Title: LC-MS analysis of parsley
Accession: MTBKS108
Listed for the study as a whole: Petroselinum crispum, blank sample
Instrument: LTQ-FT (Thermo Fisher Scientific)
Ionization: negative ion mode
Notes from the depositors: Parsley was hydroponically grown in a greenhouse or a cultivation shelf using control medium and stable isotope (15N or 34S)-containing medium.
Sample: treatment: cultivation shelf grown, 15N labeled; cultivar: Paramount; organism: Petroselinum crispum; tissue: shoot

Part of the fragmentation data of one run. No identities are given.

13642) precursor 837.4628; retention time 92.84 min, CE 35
strong (>30%): 792.042 793.008
medium (5-30%): 791.321 819.816 731.205 324.293 536.422 427.670 249.273 323.168

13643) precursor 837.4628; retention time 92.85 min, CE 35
strong (>30%): 793.568 753.170 820.955 560.980 821.619 792.405 711.521 823.441 408.456 731.773

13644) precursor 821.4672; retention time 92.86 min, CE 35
strong (>30%): 481.446 802.675 715.235 803.504 621.701 721.514 775.525 746.774 325.318 654.302

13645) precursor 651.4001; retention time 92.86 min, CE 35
strong (>30%): 215.164 216.170 454.303
medium (5-30%): 256.258 453.488 608.461 414.026 609.525 606.519 598.511

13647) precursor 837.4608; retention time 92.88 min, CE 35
strong (>30%): 792.255 821.581 793.287
medium (5-30%): 733.562 755.386 419.682 551.417 487.158 803.198 682.176

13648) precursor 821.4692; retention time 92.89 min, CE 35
strong (>30%): 803.146
medium (5-30%): 770.973 441.475 760.974 330.300 502.960 775.303 237.082 325.370 553.521

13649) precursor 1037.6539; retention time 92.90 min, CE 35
strong (>30%): 1019.167 546.619 997.359 616.079 891.359 689.555 693.257
medium (5-30%): 872.722 1009.349 723.524

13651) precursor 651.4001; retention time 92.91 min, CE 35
strong (>30%): 215.195 255.258 256.307 216.258
medium (5-30%): 453.384 455.209 606.440 414.374 387.170 562.148

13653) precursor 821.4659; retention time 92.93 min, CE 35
strong (>30%): 803.341 759.129 775.199 746.969 475.089 491.440 811.550 802.391 787.462 804.278

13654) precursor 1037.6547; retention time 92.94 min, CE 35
strong (>30%): 681.724 1001.399 585.547
medium (5-30%): 745.342 770.390 891.354 921.061

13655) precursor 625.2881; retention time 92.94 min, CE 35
strong (>30%): 607.676 606.421 609.238 481.221 580.836 509.859 513.077 560.645 357.771 371.683

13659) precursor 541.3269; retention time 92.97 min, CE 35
strong (>30%): 481.360

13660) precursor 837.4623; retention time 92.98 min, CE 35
strong (>30%): 790.467 791.167 791.804 323.382
medium (5-30%): 559.296 819.576 287.222 800.688 249.133 523.064

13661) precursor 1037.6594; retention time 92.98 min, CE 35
strong (>30%): 804.888 948.646 1019.281 859.729 893.033 909.788 980.683 935.709 796.379
medium (5-30%): 991.148

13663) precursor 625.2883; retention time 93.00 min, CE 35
strong (>30%): 541.261 481.476
medium (5-30%): 606.306 531.645 579.325 580.338 328.233 581.300 313.283 609.565

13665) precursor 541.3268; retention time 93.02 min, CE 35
strong (>30%): 481.387

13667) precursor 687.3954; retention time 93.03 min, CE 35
strong (>30%): 641.343
medium (5-30%): 251.243 669.369 631.218 623.355 389.322
weak (<5%): 407.277 626.034 619.103 256.324

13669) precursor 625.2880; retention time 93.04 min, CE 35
strong (>30%): 541.348 493.225 481.420 580.938
medium (5-30%): 371.087 293.251 607.189 439.427 569.742 313.863

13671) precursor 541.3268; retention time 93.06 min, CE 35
strong (>30%): 481.337

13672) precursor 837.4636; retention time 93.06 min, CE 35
strong (>30%): 791.438 790.668 323.352 819.680
medium (5-30%): 252.947 541.116 648.657 269.129 305.377 525.538

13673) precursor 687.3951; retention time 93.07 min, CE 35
strong (>30%): 641.116
medium (5-30%): 251.231 669.299 280.224 641.802 671.488 279.306 487.198
weak (<5%): 623.554 514.001

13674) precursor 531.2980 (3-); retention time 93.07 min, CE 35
strong (>30%): 481.458
medium (5-30%): 496.273
weak (<5%): 513.502 249.272 503.475 281.465 349.175

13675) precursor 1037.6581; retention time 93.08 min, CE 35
strong (>30%): 788.240 1020.773
medium (5-30%): 904.001 974.299 539.818 727.469

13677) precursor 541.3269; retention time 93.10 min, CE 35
strong (>30%): 482.394
medium (5-30%): 481.508

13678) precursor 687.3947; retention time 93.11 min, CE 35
strong (>30%): 641.199
medium (5-30%): 251.206 626.369 407.355 487.139 623.424 280.295 669.399
weak (<5%): 655.466 357.230

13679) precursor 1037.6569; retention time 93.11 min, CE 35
strong (>30%): 491.364 959.267
medium (5-30%): 1020.730 838.646 992.924

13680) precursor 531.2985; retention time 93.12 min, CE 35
strong (>30%): 481.372
medium (5-30%): 513.238 496.184 524.721 331.227
weak (<5%): 425.196 397.314 257.800 217.075 265.223

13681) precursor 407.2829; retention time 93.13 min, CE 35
strong (>30%): 389.340
medium (5-30%): 343.425
weak (<5%): 329.366

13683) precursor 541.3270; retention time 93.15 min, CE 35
strong (>30%): 482.398
medium (5-30%): 481.539

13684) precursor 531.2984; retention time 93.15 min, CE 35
strong (>30%): 481.400
medium (5-30%): 513.278 496.542 495.273
weak (<5%): 331.133 484.973 475.532 487.486 244.167 512.504

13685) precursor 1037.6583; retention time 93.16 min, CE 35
strong (>30%): 834.615 961.131 715.965 584.576 635.994 1020.216 719.711 657.547 410.468
medium (5-30%): 902.500

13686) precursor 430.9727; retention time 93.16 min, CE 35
strong (>30%): 281.072 144.945 169.001 412.916
medium (5-30%): 385.365 346.244 403.129 153.029 386.255 339.351

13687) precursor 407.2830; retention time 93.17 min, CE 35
strong (>30%): 389.355
medium (5-30%): 343.390
weak (<5%): 329.389

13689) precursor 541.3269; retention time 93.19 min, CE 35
strong (>30%): 482.389
medium (5-30%): 481.547

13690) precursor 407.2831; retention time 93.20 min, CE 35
strong (>30%): 389.365
medium (5-30%): 343.405

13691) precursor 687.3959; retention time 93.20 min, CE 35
strong (>30%): 581.103 641.690 642.425
medium (5-30%): 626.295 487.775 652.186 219.035 364.087 669.621 381.139

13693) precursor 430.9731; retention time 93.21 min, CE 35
strong (>30%): 145.018 168.984 412.371 413.234 280.946 342.313 269.034
medium (5-30%): 414.185 385.324 387.131

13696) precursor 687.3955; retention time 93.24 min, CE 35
strong (>30%): 581.135 642.213 641.494
medium (5-30%): 251.161 670.306 488.172 644.562 598.012 620.062 279.026

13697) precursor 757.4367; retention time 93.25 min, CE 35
strong (>30%): 679.126 739.736 426.786
medium (5-30%): 611.102 739.094 445.456 697.500 461.304 429.060 701.693

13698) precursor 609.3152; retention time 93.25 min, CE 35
strong (>30%): 591.479 527.657 503.365
medium (5-30%): 573.397 562.376 396.408 292.212 463.528 581.162 522.075

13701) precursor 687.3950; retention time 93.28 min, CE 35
strong (>30%): 641.982 581.078
medium (5-30%): 642.766 251.236 331.141 407.382 252.275
weak (<5%): 487.280 278.056 287.056

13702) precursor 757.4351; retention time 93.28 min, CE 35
strong (>30%): 679.245
medium (5-30%): 711.605 295.235 445.533 447.470 477.224 431.440 289.182 449.514 703.779

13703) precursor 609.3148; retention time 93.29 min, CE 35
strong (>30%): 361.101 547.237 523.500 591.878 582.465 555.716 248.985 301.284 473.383 573.208

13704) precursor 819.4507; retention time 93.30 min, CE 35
strong (>30%): 773.210
medium (5-30%): 755.290 745.570 548.274 801.710 734.644 775.187 721.356 799.823 804.459

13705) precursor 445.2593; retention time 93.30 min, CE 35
strong (>30%): 413.280
medium (5-30%): 381.127 176.979 267.292 427.368 414.240
weak (<5%): 345.364 399.107 163.056 271.338

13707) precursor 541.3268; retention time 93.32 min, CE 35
strong (>30%): 483.379
medium (5-30%): 482.373 481.332

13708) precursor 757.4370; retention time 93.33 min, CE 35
strong (>30%): 679.311 463.291
medium (5-30%): 673.260 739.294 695.725 535.506 707.326 711.130 487.310 445.308

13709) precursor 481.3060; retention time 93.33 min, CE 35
strong (>30%): 255.272
medium (5-30%): 256.266
weak (<5%): 225.133 243.101

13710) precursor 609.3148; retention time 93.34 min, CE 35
strong (>30%): 482.693 591.243 537.580 591.948 565.288 579.406 491.167 301.179 525.569 549.790

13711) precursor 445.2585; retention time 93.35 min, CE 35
strong (>30%): 413.335
medium (5-30%): 381.084 177.042 414.303 163.010
weak (<5%): 388.404 345.282 145.036 389.269 401.328

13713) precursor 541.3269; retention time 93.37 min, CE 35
strong (>30%): 483.412
medium (5-30%): 482.409 481.432

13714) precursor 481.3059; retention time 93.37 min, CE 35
strong (>30%): 255.286
weak (<5%): 243.076 225.056

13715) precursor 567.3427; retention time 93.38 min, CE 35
strong (>30%): 507.417
medium (5-30%): 549.482
weak (<5%): 552.098 431.056 479.689 263.148 487.533

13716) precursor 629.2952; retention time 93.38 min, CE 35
strong (>30%): 593.356 611.148 373.118 601.059 473.793 611.763 599.373 614.258 243.266 554.576

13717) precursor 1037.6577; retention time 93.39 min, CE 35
strong (>30%): 905.342 875.045 859.544 1002.951 931.174 1021.474
medium (5-30%): 603.665 982.173

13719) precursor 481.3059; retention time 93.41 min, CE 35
strong (>30%): 255.254
weak (<5%): 225.080 243.112

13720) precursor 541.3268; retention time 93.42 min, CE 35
strong (>30%): 483.400
medium (5-30%): 482.584 481.435
weak (<5%): 525.291

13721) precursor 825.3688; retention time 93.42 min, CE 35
strong (>30%): 269.131 693.477 563.360
medium (5-30%): 545.272 311.077 443.070 779.562
weak (<5%): 675.410 431.442 788.529

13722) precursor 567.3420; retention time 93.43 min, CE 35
strong (>30%): 507.456
medium (5-30%): 531.210
weak (<5%): 523.333 313.219 549.605

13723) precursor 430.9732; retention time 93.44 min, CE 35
strong (>30%): 168.999 413.356 385.334 281.063 144.981
medium (5-30%): 268.940 339.264 412.339 283.281 372.907

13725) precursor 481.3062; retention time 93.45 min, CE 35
strong (>30%): 255.243
weak (<5%): 225.030

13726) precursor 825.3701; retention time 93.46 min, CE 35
strong (>30%): 269.147 693.456 563.257
medium (5-30%): 545.144 443.436 675.321 311.262
weak (<5%): 268.138

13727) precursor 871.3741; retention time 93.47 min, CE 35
strong (>30%): 852.796 846.689 827.390
medium (5-30%): 797.026 576.760 374.309 397.168 431.128 853.521 817.878

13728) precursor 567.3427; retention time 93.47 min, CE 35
strong (>30%): 507.291
medium (5-30%): 549.687
weak (<5%): 361.303 545.344

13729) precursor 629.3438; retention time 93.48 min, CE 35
strong (>30%): 611.016 610.194 583.171 589.100 555.413
medium (5-30%): 600.569 601.184 597.044 569.539 401.698

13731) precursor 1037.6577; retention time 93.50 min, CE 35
strong (>30%): 1001.593 776.121 616.834 809.729 1019.845
medium (5-30%): 780.272 1016.923

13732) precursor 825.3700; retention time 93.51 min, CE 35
strong (>30%): 269.026 693.507 563.221
medium (5-30%): 545.268 675.448 311.099 443.285
weak (<5%): 494.411 431.066 807.304

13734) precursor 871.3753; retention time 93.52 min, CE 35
strong (>30%): 799.722 853.621 559.748 852.692
medium (5-30%): 671.226 669.425 634.748 721.675 692.715 831.944

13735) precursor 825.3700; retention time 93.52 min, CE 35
strong (>30%): 269.005 693.455 563.291
medium (5-30%): 545.206 694.444 270.098 311.092 564.263 443.247
weak (<5%): 675.374

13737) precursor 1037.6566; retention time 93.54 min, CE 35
strong (>30%): 707.239 1019.530 743.547
medium (5-30%): 447.177 913.102 673.835

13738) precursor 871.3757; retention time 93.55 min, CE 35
strong (>30%): 826.389 852.527 835.808 754.028 771.445 609.416 466.419 459.313 675.596 827.375

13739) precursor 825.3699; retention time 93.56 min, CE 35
strong (>30%): 269.078 693.528 563.242
medium (5-30%): 270.192 694.549 545.359 443.100 675.444 564.315 311.157

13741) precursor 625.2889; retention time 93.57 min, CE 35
strong (>30%): 541.181 562.441
medium (5-30%): 371.325 481.445 287.217 327.080 606.373 549.261 343.041 580.690

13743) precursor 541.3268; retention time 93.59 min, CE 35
strong (>30%): 481.355

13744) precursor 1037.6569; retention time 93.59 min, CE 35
strong (>30%): 445.402 977.689 883.430 763.578
medium (5-30%): 980.901 959.083 880.614

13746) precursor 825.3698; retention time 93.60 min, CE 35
strong (>30%): 269.057 693.397
medium (5-30%): 563.290 694.524 545.350 270.122 564.292 675.544 443.218
weak (<5%): 311.174

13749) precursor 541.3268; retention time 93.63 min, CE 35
strong (>30%): 481.367

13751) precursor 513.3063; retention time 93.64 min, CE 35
strong (>30%): 349.137 466.973 498.260 277.143 495.554
medium (5-30%): 445.304 479.041 451.541 259.938 261.227

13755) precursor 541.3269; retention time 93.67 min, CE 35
strong (>30%): 481.381

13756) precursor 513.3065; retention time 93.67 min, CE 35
strong (>30%): 467.276 495.365 349.312
medium (5-30%): 477.424 508.929 457.395 469.277 485.492 397.366 367.407

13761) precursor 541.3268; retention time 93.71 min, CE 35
strong (>30%): 482.387
medium (5-30%): 481.427

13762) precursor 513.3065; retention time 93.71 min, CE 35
strong (>30%): 495.313 467.362
medium (5-30%): 349.270 334.397 277.309 470.204 486.434 496.284
weak (<5%): 384.265 370.162

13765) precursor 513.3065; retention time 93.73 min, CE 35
strong (>30%): 495.375 468.447 496.495 485.309 349.146 258.105 326.144 478.533 214.139 334.091

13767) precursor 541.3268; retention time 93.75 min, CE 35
strong (>30%): 482.361
medium (5-30%): 481.422

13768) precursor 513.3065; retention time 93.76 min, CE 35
strong (>30%): 468.191 496.354
medium (5-30%): 470.330 477.552 394.902 244.089 350.112 294.186 495.515 257.818

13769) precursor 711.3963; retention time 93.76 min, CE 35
strong (>30%): 665.365 277.317
medium (5-30%): 513.093 664.746 253.226
weak (<5%): 279.321 281.339 566.147 667.062 692.897

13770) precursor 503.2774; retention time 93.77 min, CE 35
strong (>30%): 485.286 456.954 457.730 459.216 447.421 439.148 417.132
medium (5-30%): 444.249 466.524 460.145

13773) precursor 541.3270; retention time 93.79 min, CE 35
strong (>30%): 482.481
medium (5-30%): 481.493

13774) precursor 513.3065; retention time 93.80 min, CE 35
strong (>30%): 468.451 311.254 496.449
medium (5-30%): 456.744 213.971 471.330 350.341 470.148 478.812 486.325

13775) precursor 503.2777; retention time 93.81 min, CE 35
strong (>30%): 459.264 457.261 484.359 447.442
medium (5-30%): 229.157 440.475 441.426 467.449 435.361 445.432

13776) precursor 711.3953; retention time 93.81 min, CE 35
strong (>30%): 665.319 277.253
medium (5-30%): 513.188
weak (<5%): 693.462 387.150 253.053 625.105

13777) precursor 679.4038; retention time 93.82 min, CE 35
strong (>30%): 211.122 249.227 447.214 429.289 635.290
medium (5-30%): 485.167 661.458 499.131 615.276 443.412

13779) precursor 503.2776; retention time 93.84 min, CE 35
strong (>30%): 459.475 485.585 484.409
medium (5-30%): 312.379 457.107 441.153 461.958 246.139 475.440 179.047

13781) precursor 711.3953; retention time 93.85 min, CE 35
strong (>30%): 665.288
medium (5-30%): 513.110
weak (<5%): 253.134 657.265 387.323 279.336 647.484 626.997 652.386

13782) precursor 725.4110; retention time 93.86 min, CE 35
strong (>30%): 679.247
medium (5-30%): 664.332 681.296 310.335 380.727 707.661 405.435 707.059 652.281 567.117

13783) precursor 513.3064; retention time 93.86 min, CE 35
strong (>30%): 469.289 497.332
medium (5-30%): 431.352 255.048 274.305 479.529 461.567 487.543 498.122 425.382

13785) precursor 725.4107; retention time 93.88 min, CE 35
strong (>30%): 679.251 664.181 707.304 681.131 297.350
medium (5-30%): 665.153 633.561 401.475 577.333 453.127

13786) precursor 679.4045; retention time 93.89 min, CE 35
strong (>30%): 211.141 447.233 429.341 635.230
medium (5-30%): 485.055 633.418 253.145 415.510 615.273 661.194

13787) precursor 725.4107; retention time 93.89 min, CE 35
strong (>30%): 679.282 707.282 682.266 665.599 663.747 680.422 652.435 447.119 708.566 523.796

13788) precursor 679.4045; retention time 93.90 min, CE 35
strong (>30%): 211.241 447.126 448.237 429.276 212.230 662.334 415.769
medium (5-30%): 636.269 430.155 253.205

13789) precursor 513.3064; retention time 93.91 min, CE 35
strong (>30%): 469.188 509.255 497.594
medium (5-30%): 397.673 279.068 347.263 427.370 439.154 437.916 258.896

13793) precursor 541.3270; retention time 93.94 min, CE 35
strong (>30%): 483.444
medium (5-30%): 482.482 481.507
weak (<5%): 525.323

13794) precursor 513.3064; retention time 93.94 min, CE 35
strong (>30%): 497.490 469.235 496.436 443.257
medium (5-30%): 186.972 423.755 509.331 213.004 349.324 477.371

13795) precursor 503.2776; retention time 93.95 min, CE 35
strong (>30%): 461.252 459.510 487.698 279.267 458.402 469.225
medium (5-30%): 413.420 295.163 487.095 486.032

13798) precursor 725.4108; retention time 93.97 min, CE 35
strong (>30%): 680.274 709.031
medium (5-30%): 641.751 625.857 575.407 663.418 387.234 591.558 481.375 580.812

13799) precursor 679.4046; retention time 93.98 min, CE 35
strong (>30%): 211.179 447.247 429.329 249.223 430.295 448.261
medium (5-30%): 250.209 636.145 415.495 662.219

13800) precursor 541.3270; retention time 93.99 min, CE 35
strong (>30%): 483.406
medium (5-30%): 482.549 481.365
weak (<5%): 525.526

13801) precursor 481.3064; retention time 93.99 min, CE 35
strong (>30%): 255.322
weak (<5%): 225.213

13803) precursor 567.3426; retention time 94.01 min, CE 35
strong (>30%): 507.358
weak (<5%): 549.462

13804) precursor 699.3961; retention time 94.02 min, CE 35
strong (>30%): 277.322
medium (5-30%): 565.358 581.737 681.414 377.321 439.164 263.236 421.357 631.608 431.344

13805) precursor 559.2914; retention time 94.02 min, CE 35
strong (>30%): 515.569 481.400 482.439 541.087 513.204
medium (5-30%): 251.190 315.006 541.754 500.489 509.370

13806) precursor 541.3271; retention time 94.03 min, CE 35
strong (>30%): 483.417
medium (5-30%): 482.547 481.572
weak (<5%): 525.367 438.391

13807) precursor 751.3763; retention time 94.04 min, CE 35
strong (>30%): 663.048 621.133 579.173
medium (5-30%): 467.081 705.396 538.889 509.175 587.214 733.082 551.236

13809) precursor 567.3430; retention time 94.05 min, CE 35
strong (>30%): 507.330
weak (<5%): 281.298 549.207

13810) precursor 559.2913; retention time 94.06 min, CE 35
strong (>30%): 515.269 481.416 482.360 515.904 491.517 358.332
medium (5-30%): 500.511 283.991 505.546 473.504

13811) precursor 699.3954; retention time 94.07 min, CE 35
strong (>30%): 277.242 681.294
medium (5-30%): 377.300 565.317 395.299 653.378 641.568 421.187 581.434 683.683

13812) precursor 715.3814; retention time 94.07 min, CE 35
strong (>30%): 679.384
medium (5-30%): 429.290 211.232 249.091 668.739 479.422 489.111
weak (<5%): 683.401 447.314 271.269

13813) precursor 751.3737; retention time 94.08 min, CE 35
strong (>30%): 579.181 663.194 621.084 704.927
medium (5-30%): 467.094 550.981 697.833 732.973 691.448 733.634
